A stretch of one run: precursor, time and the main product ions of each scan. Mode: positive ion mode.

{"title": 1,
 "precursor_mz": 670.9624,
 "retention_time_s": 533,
 "mz_array": [311.2944, 563.3754, 667.4288, 670.9579],
 "intensity_array": [7, 4, 5, 100]}

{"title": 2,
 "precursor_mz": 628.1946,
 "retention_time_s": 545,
 "mz_array": [149.0453, 223.0653, 225.0415, 281.0499, 285.0118, 299.0641, 300.0662, 355.0710, 356.0723, 357.0683, 359.0300, 371.1046, 372.1059, 625.0404],
 "intensity_array": [9, 57, 19, 15, 44, 53, 10, 100, 33, 22, 27, 17, 10, 17]}

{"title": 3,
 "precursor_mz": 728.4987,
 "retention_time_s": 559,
 "mz_array": [727.4869, 727.9840, 728.1384, 728.4988, 728.9985],
 "intensity_array": [9, 5, 9, 100, 77]}

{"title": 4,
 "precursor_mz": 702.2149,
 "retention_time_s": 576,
 "mz_array": [149.0464, 223.0672, 225.0464, 285.0111, 297.0871, 299.0641, 300.0651, 355.0718, 356.0722, 357.0706, 359.0294, 360.0287, 371.1033, 430.0921],
 "intensity_array": [15, 41, 18, 36, 18, 64, 16, 100, 38, 21, 41, 16, 20, 22]}

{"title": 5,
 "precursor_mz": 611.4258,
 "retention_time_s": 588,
 "mz_array": [611.4260, 611.9254],
 "intensity_array": [100, 65]}

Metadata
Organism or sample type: Mus musculus
Acquired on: impact
Study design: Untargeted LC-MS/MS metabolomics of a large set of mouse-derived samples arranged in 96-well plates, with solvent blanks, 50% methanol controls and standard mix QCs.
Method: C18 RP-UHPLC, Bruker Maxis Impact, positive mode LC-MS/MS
